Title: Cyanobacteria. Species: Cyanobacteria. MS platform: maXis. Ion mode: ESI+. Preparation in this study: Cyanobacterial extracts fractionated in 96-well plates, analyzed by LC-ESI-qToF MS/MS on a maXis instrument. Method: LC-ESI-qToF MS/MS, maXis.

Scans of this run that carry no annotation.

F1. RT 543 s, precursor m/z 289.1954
98.100 489;
109.097 489;
143.083 478;
144.101 456;
150.098 445;
159.117 510;
160.130 489;
168.093 597;
171.118 445;
175.113 564;
183.070 543;
183.100 500;
199.146 478;
219.098 684;
223.134 673;
233.161 489;
240.995 456;
241.156 543;
247.135 478;
251.159 500;
287.163 478;
287.310 999

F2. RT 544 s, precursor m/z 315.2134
107.052 203;
139.119 237;
151.109 222;
153.068 214;
199.127 494;
218.153 322;
228.965 279;
237.177 203;
249.182 306;
257.188 283;
258.206 214;
271.102 207;
275.199 999;
276.206 203;
277.208 253;
278.216 226;
284.351 210;
293.210 253;
303.234 425;
313.178 417;
313.221 218;
313.371 230

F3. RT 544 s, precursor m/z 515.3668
138.064 71;
151.079 43;
189.094 44;
193.078 44;
194.090 170;
233.147 41;
234.157 84;
273.179 41;
275.163 103;
287.193 59;
315.191 999;
316.194 235;
343.226 105;
344.232 103;
345.238 223;
346.238 62;
365.226 102;
381.293 57;
405.259 116;
471.345 93;
472.339 44;
513.361 45

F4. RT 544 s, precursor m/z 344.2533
128.046 375;
142.075 437;
164.113 328;
168.091 343;
169.096 351;
180.104 375;
181.112 320;
183.116 320;
185.125 320;
189.118 406;
197.138 398;
199.169 398;
209.128 320;
225.130 398;
234.162 375;
260.179 351;
264.175 328;
274.191 382;
281.189 523;
283.265 999;
301.212 398;
305.140 429

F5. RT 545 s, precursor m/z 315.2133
123.116 411;
151.131 439;
158.187 383;
159.119 392;
185.128 383;
198.106 485;
211.130 457;
235.213 439;
237.250 523;
249.107 392;
249.142 364;
254.974 364;
269.189 467;
274.211 392;
277.222 467;
287.112 672;
305.084 429;
312.083 392;
312.378 457;
313.152 457;
313.206 999;
313.248 710

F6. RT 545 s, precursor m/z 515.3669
138.066 49;
193.081 50;
194.090 209;
194.126 41;
233.147 46;
234.157 115;
235.129 47;
236.132 43;
273.177 58;
275.161 402;
276.166 79;
301.207 41;
303.192 42;
315.192 999;
316.194 187;
343.223 188;
344.227 91;
345.237 269;
361.236 44;
405.259 93;
471.343 210

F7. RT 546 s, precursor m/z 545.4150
133.099 134;
165.055 136;
178.094 120;
193.118 593;
194.126 191;
234.159 173;
237.108 999;
238.113 191;
262.185 136;
275.162 777;
276.168 162;
289.169 156;
291.156 136;
329.178 145;
345.237 118;
363.214 123;
367.215 116;
481.261 171;
497.361 193;
501.353 974;
502.365 230;
543.366 904

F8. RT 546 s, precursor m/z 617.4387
219.096 69;
223.130 184;
249.151 92;
252.163 76;
275.164 67;
295.151 167;
296.157 105;
297.166 107;
315.192 999;
316.197 128;
318.173 67;
343.226 72;
344.231 73;
345.238 72;
346.247 69;
371.254 100;
515.368 147;
516.370 86;
571.396 347;
572.393 162;
574.399 71;
615.385 188

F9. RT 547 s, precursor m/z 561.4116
234.158 52;
273.182 46;
315.192 970;
316.194 249;
317.198 47;
343.224 217;
344.229 130;
345.237 106;
351.249 48;
515.370 999;
516.373 332;
517.375 90

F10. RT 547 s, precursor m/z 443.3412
128.985 296;
147.115 259;
187.112 290;
189.003 271;
193.083 247;
218.177 247;
220.136 253;
225.127 271;
231.132 302;
233.143 469;
246.163 333;
280.162 352;
284.089 290;
305.279 315;
307.700 296;
312.287 247;
341.234 302;
372.259 999;
373.265 271;
404.248 247;
423.333 265;
441.265 506

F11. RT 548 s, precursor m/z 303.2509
99.088 552;
107.084 736;
119.086 999;
120.088 508;
121.099 885;
131.085 692;
133.101 745;
135.118 578;
143.086 464;
149.129 605;
159.113 640;
173.129 657;
197.129 587;
215.122 491;
223.131 482;
239.175 508;
257.186 692;
259.205 587;
280.195 526;
281.175 543;
285.218 718;
301.131 973

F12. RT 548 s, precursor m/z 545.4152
107.045 45;
110.030 45;
133.101 46;
159.119 46;
173.107 50;
187.156 44;
193.118 225;
194.127 61;
237.108 313;
262.151 70;
275.160 272;
290.193 42;
308.263 44;
315.194 86;
345.242 68;
375.039 50;
445.228 71;
501.351 231;
502.358 48;
543.273 50;
543.365 999;
543.471 42

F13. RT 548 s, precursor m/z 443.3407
147.078 792;
179.143 878;
180.115 965;
193.093 947;
193.118 947;
199.026 792;
215.169 999;
219.139 930;
227.057 810;
238.082 827;
257.069 896;
257.155 810;
265.227 861;
270.180 792;
274.109 861;
285.221 861;
288.926 810;
291.190 792;
302.172 810;
309.249 965;
332.233 878;
381.141 861

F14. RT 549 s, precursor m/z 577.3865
98.860 116;
171.094 102;
223.129 171;
249.146 157;
255.100 150;
275.160 125;
291.130 155;
299.160 130;
304.206 116;
316.196 153;
331.165 999;
332.168 365;
333.168 190;
345.236 114;
359.193 153;
360.201 187;
528.369 214;
529.346 137;
529.393 123;
531.345 242;
575.374 271;
575.425 119

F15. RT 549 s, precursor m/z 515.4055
173.092 67;
194.094 133;
209.111 66;
234.158 614;
235.129 99;
235.161 99;
274.190 58;
275.161 999;
276.164 208;
303.228 76;
315.190 347;
316.193 98;
321.244 109;
329.162 70;
343.221 181;
344.229 84;
345.241 135;
346.243 197;
347.249 67;
471.342 262;
472.342 70;
513.353 69

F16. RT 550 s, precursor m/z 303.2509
79.881 286;
93.075 372;
105.070 447;
107.085 387;
109.100 382;
119.085 377;
133.099 999;
135.116 462;
145.101 849;
147.116 321;
149.133 633;
158.103 331;
161.129 357;
163.148 397;
165.091 296;
165.132 351;
173.127 367;
175.146 507;
239.179 392;
257.190 884;
286.223 341;
301.123 316

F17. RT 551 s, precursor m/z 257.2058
102.855 431;
120.083 384;
123.114 359;
131.079 415;
133.099 359;
135.115 344;
143.088 344;
157.122 352;
159.118 431;
171.113 615;
177.083 359;
178.088 336;
189.102 392;
191.176 999;
192.185 424;
197.139 376;
203.018 384;
213.067 631;
223.027 336;
229.194 399;
239.104 352;
255.115 392

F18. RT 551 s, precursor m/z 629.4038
157.105 96;
223.129 204;
275.160 426;
275.198 104;
315.191 641;
316.194 142;
343.145 119;
343.221 202;
344.228 110;
345.237 93;
361.233 397;
383.214 678;
384.220 190;
385.225 95;
515.368 999;
516.370 317;
517.375 123;
561.375 175;
562.372 146;
587.387 89;
627.384 89;
629.397 90

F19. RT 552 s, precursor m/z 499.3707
93.071 83;
111.122 80;
121.102 80;
195.098 999;
196.102 216;
197.077 74;
207.100 100;
213.162 84;
224.131 74;
249.142 80;
271.214 80;
275.165 106;
283.104 83;
321.240 87;
327.202 116;
327.227 188;
411.304 75;
479.331 80;
496.346 153;
497.319 118;
497.355 205;
497.845 81

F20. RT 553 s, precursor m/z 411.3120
101.055 742;
151.068 772;
158.991 621;
159.114 621;
163.077 833;
165.124 621;
203.143 696;
203.183 696;
231.084 651;
238.156 803;
247.129 818;
254.285 681;
263.077 651;
273.171 757;
275.122 803;
279.210 833;
342.215 999;
345.231 681;
349.284 666;
353.271 636;
355.294 636;
409.190 803

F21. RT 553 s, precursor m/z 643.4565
146.105 91;
194.124 92;
219.100 103;
223.130 465;
224.135 101;
273.187 111;
275.162 232;
276.166 86;
295.146 94;
315.192 999;
316.196 177;
317.197 92;
323.145 111;
343.222 331;
344.228 186;
345.238 78;
443.277 547;
444.279 126;
515.364 112;
540.371 81;
595.398 103;
641.401 247

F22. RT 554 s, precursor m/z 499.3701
145.097 72;
162.100 80;
167.972 86;
169.047 72;
178.062 77;
195.098 999;
196.107 125;
199.102 85;
226.956 157;
257.187 71;
275.165 77;
281.222 72;
315.193 91;
319.133 75;
327.229 192;
329.238 71;
332.226 74;
333.104 74;
347.197 83;
496.335 92;
496.368 109;
497.342 109

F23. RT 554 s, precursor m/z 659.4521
159.127 100;
219.107 100;
223.128 899;
224.133 120;
237.113 100;
252.211 100;
265.098 109;
275.161 366;
276.162 232;
301.211 104;
315.193 999;
316.193 315;
317.203 144;
321.164 109;
337.157 113;
343.223 184;
344.227 204;
365.718 106;
376.222 106;
529.009 113;
656.410 137;
657.408 272

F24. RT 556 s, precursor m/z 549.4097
148.911 62;
169.860 61;
212.106 58;
233.154 85;
247.165 121;
261.145 82;
275.160 999;
276.163 180;
318.695 74;
345.237 217;
346.242 179;
348.261 100;
363.253 61;
503.369 991;
504.371 320;
505.375 102;
528.482 60;
528.983 65;
541.397 62;
546.366 127;
546.405 77;
547.397 223

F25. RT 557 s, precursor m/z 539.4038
233.150 57;
239.131 68;
249.145 999;
250.145 162;
251.155 50;
262.151 42;
271.054 44;
275.161 106;
289.174 45;
290.182 43;
291.190 62;
301.174 53;
319.222 145;
320.233 67;
321.236 51;
351.253 61;
358.208 41;
492.371 57

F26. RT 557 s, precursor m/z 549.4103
226.952 43;
247.167 103;
249.146 43;
261.151 47;
275.160 879;
275.203 46;
276.163 239;
327.221 43;
331.225 57;
333.230 51;
345.238 223;
346.244 169;
347.252 167;
353.241 48;
363.250 48;
378.229 50;
395.264 50;
460.319 46;
503.369 999;
504.373 176;
505.369 65;
547.392 65

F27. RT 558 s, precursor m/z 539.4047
123.039 169;
163.109 150;
194.125 113;
219.098 179;
221.114 111;
223.132 110;
235.126 150;
239.126 378;
241.144 117;
249.145 999;
250.149 277;
263.164 287;
275.161 129;
277.177 196;
291.191 143;
319.223 598;
320.219 166;
321.237 241;
331.189 113;
351.247 178;
491.369 283;
537.375 259

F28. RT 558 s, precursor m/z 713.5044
223.128 381;
249.145 373;
291.157 999;
291.190 319;
303.190 683;
315.196 437;
320.186 319;
329.168 533;
331.189 395;
346.208 297;
347.182 366;
347.210 452;
348.224 413;
359.219 359;
375.210 324;
385.234 628;
391.205 356;
393.222 312;
667.450 685;
668.451 339;
669.468 550;
711.448 609

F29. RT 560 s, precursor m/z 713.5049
145.098 317;
223.129 416;
233.151 372;
289.179 331;
291.154 999;
315.191 781;
329.172 351;
330.171 423;
343.227 375;
346.207 406;
347.183 467;
348.224 695;
359.223 576;
360.223 487;
361.233 624;
363.170 314;
375.215 365;
385.236 419;
667.454 791;
669.469 470;
670.470 300;
711.442 569

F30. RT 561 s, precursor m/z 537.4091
194.126 86;
209.111 42;
235.130 999;
236.133 130;
239.125 91;
249.144 117;
263.161 198;
264.168 111;
277.178 62;
319.223 359;
320.229 118;
321.237 79;
322.240 43;
351.245 118;
393.297 50;
489.357 75;
491.376 90;
535.341 84

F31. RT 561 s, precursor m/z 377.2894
107.965 379;
120.083 363;
155.086 387;
179.110 484;
185.109 339;
189.086 363;
189.132 451;
189.165 355;
195.145 484;
235.137 500;
249.148 387;
275.201 403;
285.254 403;
289.214 403;
294.067 484;
303.200 339;
327.300 363;
348.262 451;
361.237 363;
373.227 403;
374.277 379;
375.281 999

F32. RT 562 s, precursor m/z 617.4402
123.041 191;
179.103 177;
223.131 194;
250.153 259;
275.161 651;
277.145 268;
279.159 236;
280.158 182;
293.132 334;
295.152 324;
296.153 257;
303.197 180;
345.237 453;
346.242 238;
347.253 184;
363.245 348;
559.394 236;
560.395 355;
572.402 537;
573.409 999;
574.418 401;
575.404 271

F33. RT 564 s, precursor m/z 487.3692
176.113 54;
183.063 187;
188.110 44;
217.117 107;
217.161 41;
275.159 88;
287.164 51;
299.162 999;
300.162 169;
303.200 41;
313.187 69;
315.194 178;
341.203 56;
369.234 77;
370.241 73;
371.253 51;
387.251 44;
485.286 45;
485.788 62

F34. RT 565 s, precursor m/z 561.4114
192.109 79;
215.140 80;
234.157 109;
235.131 63;
237.105 77;
239.127 62;
241.139 74;
275.162 345;
276.160 105;
303.227 69;
315.193 133;
316.196 69;
317.034 62;
343.225 187;
344.228 105;
345.239 252;
346.246 185;
515.369 999;
516.373 424;
517.372 159;
559.309 69;
559.360 639

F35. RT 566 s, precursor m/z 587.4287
176.116 122;
217.120 65;
259.129 96;
263.160 71;
267.160 68;
275.164 79;
299.161 562;
300.164 192;
313.173 181;
341.212 231;
345.235 89;
369.239 175;
370.244 65;
371.248 125;
372.248 91;
375.309 66;
387.252 81;
539.365 192;
541.383 999;
542.392 251;
543.389 178;
585.370 160

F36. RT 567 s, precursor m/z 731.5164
249.143 190;
275.160 205;
303.195 200;
305.174 163;
333.202 606;
334.205 184;
347.219 999;
348.223 181;
359.216 146;
360.222 249;
361.235 217;
362.231 193;
375.209 314;
671.455 236;
672.452 218;
673.443 157;
683.435 151;
685.459 191;
687.470 209;
727.440 158;
728.459 169;
729.452 230

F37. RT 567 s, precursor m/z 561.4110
156.065 112;
192.114 138;
195.142 103;
221.113 120;
234.160 125;
235.129 104;
237.106 129;
272.198 111;
275.159 411;
301.211 129;
315.194 117;
316.225 132;
343.223 207;
345.242 294;
346.249 228;
347.253 193;
363.247 170;
515.369 999;
516.373 315;
517.369 231;
551.299 101;
559.358 663

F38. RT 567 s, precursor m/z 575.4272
153.051 106;
209.114 73;
229.160 79;
234.154 151;
253.137 96;
273.188 122;
275.161 162;
276.175 74;
287.197 83;
315.191 890;
316.194 255;
343.222 338;
344.228 216;
345.241 149;
527.367 266;
529.382 999;
530.388 350;
531.383 139;
559.388 93;
572.401 123;
573.376 148;
573.419 126

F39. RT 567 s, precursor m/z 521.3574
161.093 73;
169.104 73;
206.166 74;
209.122 74;
220.146 97;
223.080 77;
228.138 100;
247.162 84;
253.048 287;
255.050 103;
269.019 73;
275.161 999;
276.166 179;
289.175 198;
291.155 100;
327.242 84;
345.242 110;
346.246 353;
473.361 86;
474.349 86;
518.332 126;
519.360 153

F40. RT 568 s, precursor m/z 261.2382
105.070 166;
121.103 173;
123.125 159;
133.102 149;
147.116 270;
163.146 180;
164.148 156;
173.131 283;
175.147 259;
177.162 270;
178.168 180;
179.147 190;
187.155 156;
199.163 180;
201.163 207;
212.105 176;
217.199 152;
219.098 194;
223.000 159;
243.208 999;
244.215 425;
259.280 194

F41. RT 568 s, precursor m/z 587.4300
217.118 45;
219.097 67;
299.162 999;
300.164 184;
369.237 127;
370.246 110;
371.253 112;
387.243 47;
541.385 840;
542.388 321;
543.387 84;
585.378 69

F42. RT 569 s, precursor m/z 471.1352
116.053 217;
128.144 134;
129.068 84;
172.114 999;
177.091 116;
204.091 78;
233.127 80;
239.179 74;
250.088 73;
266.158 114;
268.022 246;
275.159 291;
286.035 106;
315.192 633;
316.234 73;
321.247 76;
327.219 84;
343.221 84;
410.170 85;
452.401 88;
469.297 283;
469.324 264

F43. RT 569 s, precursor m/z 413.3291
133.094 318;
172.108 295;
173.120 348;
174.114 371;
180.107 310;
199.166 439;
208.082 288;
210.096 303;
241.119 424;
246.057 469;
297.983 386;
326.145 288;
329.153 386;
357.193 288;
369.276 363;
372.296 333;
394.401 378;
410.368 363;
410.470 326;
411.183 333;
411.248 999;
411.312 288

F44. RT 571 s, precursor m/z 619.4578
275.161 999;
276.165 172;
279.157 43;
295.150 156;
296.155 46;
297.166 61;
345.239 62;
346.246 241;
347.250 91;
517.384 295;
518.385 87;
573.411 254;
574.415 76;
617.400 58

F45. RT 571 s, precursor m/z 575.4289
173.092 72;
180.101 55;
234.156 130;
253.136 65;
262.154 54;
273.178 104;
275.161 767;
276.163 173;
289.179 59;
303.202 67;
315.192 303;
317.169 58;
343.220 150;
344.228 112;
345.238 145;
419.308 81;
527.368 62;
529.383 999;
530.385 370;
531.384 85;
572.404 64;
573.387 94

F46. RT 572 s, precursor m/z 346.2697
109.101 140;
131.084 143;
151.075 153;
173.098 165;
177.163 140;
182.113 255;
189.087 153;
189.124 205;
207.136 165;
233.149 303;
245.165 148;
247.165 506;
259.201 143;
266.229 153;
301.218 263;
320.278 153;
326.705 148;
335.233 245;
335.743 163;
343.225 173;
344.118 153;
344.228 999

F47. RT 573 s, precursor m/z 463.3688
233.151 47;
247.168 57;
275.161 999;
276.164 198;
346.246 109

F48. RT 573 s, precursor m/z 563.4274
275.161 999;
276.164 135;
289.178 44;
345.238 89;
346.246 156;
347.252 72;
517.385 791;
518.389 329;
519.391 56

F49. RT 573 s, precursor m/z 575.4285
226.952 88;
234.160 188;
235.137 97;
235.161 142;
253.140 104;
275.162 856;
275.204 104;
276.165 271;
289.179 92;
291.134 133;
315.195 155;
343.221 337;
345.237 158;
347.255 87;
361.237 93;
391.181 98;
419.308 197;
527.361 91;
529.384 999;
530.387 330;
573.364 101;
573.405 110

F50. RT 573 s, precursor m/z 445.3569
107.963 550;
119.082 524;
173.078 575;
198.106 762;
207.010 575;
220.148 575;
221.114 562;
257.107 624;
290.175 524;
293.210 562;
318.098 562;
332.229 999;
333.239 937;
334.230 537;
343.734 650;
362.274 762;
376.343 537;
388.276 524;
405.128 624;
443.051 587;
443.298 624;
443.342 550

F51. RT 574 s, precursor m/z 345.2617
95.086 78;
96.082 69;
119.089 86;
128.060 75;
131.083 125;
150.089 94;
151.114 86;
161.093 88;
196.083 75;
209.143 74;
227.102 96;
233.152 82;
237.189 80;
247.163 85;
262.125 85;
284.193 80;
292.693 72;
305.258 72;
326.235 74;
327.199 163;
327.249 78;
343.225 999

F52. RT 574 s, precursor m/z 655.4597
119.085 77;
275.163 89;
275.188 65;
288.169 98;
289.176 599;
290.180 128;
303.191 62;
315.196 181;
316.197 89;
317.174 86;
320.161 63;
333.168 153;
335.182 175;
343.223 161;
344.223 84;
345.243 86;
346.239 62;
389.228 292;
609.411 999;
610.415 350;
611.421 200;
612.429 64

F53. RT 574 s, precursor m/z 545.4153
157.110 115;
189.124 133;
193.119 193;
194.128 171;
219.105 151;
233.148 145;
257.107 137;
259.130 324;
269.098 115;
275.161 999;
276.168 250;
277.172 177;
282.692 119;
289.170 212;
315.197 179;
345.244 314;
346.241 123;
347.248 113;
347.296 117;
383.219 123;
432.279 226;
433.281 143

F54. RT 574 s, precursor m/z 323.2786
105.069 101;
107.085 118;
109.101 101;
133.101 187;
136.119 115;
149.097 101;
151.112 302;
161.132 175;
163.106 104;
163.147 132;
164.114 126;
165.121 123;
175.147 104;
241.196 104;
259.206 301;
275.199 216;
277.215 999;
278.221 197;
305.244 275;
307.271 158;
321.166 101;
321.235 102

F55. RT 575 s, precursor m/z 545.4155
138.067 111;
161.129 191;
180.110 109;
208.125 111;
218.131 167;
235.126 183;
237.110 167;
259.131 290;
275.162 999;
276.164 227;
289.172 191;
291.156 155;
329.263 119;
345.056 113;
345.193 109;
346.243 128;
361.233 204;
381.242 111;
432.288 163;
480.320 144;
494.281 119;
543.362 319

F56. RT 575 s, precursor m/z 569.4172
158.964 263;
165.124 278;
175.108 621;
178.093 263;
207.136 303;
224.101 263;
225.109 273;
226.950 522;
248.182 273;
262.153 383;
263.165 263;
275.164 557;
276.164 999;
277.163 631;
288.933 283;
302.180 263;
303.193 263;
303.233 343;
345.232 427;
518.386 308;
520.395 726;
567.373 417

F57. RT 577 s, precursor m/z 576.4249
203.100 260;
223.130 216;
234.153 273;
239.173 183;
275.160 507;
276.160 278;
285.217 191;
289.175 188;
291.136 355;
315.189 247;
343.221 258;
346.245 216;
347.257 188;
361.212 180;
362.225 209;
419.314 203;
529.384 999;
530.387 497;
531.373 250;
533.361 345;
573.921 425;
574.407 345

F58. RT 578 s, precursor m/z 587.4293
175.109 65;
218.126 293;
219.130 48;
245.115 42;
247.130 41;
259.129 999;
260.133 204;
275.158 158;
281.138 65;
315.196 57;
347.259 42;
369.241 122;
370.245 94;
371.256 134;
389.265 146;
390.279 60;
431.293 40;
541.386 855;
542.390 392;
543.392 86;
545.378 50;
585.388 56

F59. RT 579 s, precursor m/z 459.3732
110.035 200;
137.065 200;
157.003 196;
175.109 412;
175.140 216;
187.109 212;
193.118 388;
194.129 308;
209.112 356;
235.130 692;
275.161 999;
289.174 388;
303.225 600;
323.252 204;
346.247 923;
347.145 216;
347.262 344;
359.239 196;
363.254 276;
378.230 336;
379.248 220;
395.980 212

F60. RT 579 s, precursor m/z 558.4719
155.106 123;
161.132 86;
191.144 67;
194.123 76;
201.147 93;
209.113 86;
221.152 72;
239.127 68;
253.106 69;
275.160 388;
277.216 113;
278.222 190;
305.247 95;
307.262 177;
308.261 144;
345.238 206;
346.243 146;
351.233 87;
365.268 101;
431.359 70;
515.368 114;
517.384 999

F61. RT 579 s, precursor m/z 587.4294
178.095 76;
218.126 403;
219.099 188;
220.099 43;
239.126 69;
259.129 219;
260.138 54;
275.162 91;
315.188 46;
349.232 83;
369.238 143;
370.244 83;
371.255 113;
389.266 184;
390.269 43;
541.384 999;
542.388 393;
543.390 103

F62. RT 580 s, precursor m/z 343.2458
99.074 488;
110.032 602;
117.069 828;
131.082 930;
147.078 658;
147.112 522;
152.195 704;
155.107 567;
161.131 999;
165.086 511;
173.118 579;
192.124 737;
217.161 522;
223.098 545;
263.209 556;
277.218 919;
289.176 522;
301.074 511;
302.133 500;
307.247 522;
333.267 658;
341.164 500

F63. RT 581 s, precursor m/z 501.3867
158.969 55;
163.074 48;
172.067 51;
195.099 999;
196.104 114;
197.079 53;
201.054 61;
206.097 66;
213.039 52;
215.145 53;
226.950 70;
251.181 49;
261.224 57;
276.162 57;
313.272 48;
329.246 77;
333.122 46;
339.938 51;
367.168 109;
368.169 63;
498.377 56;
498.777 50
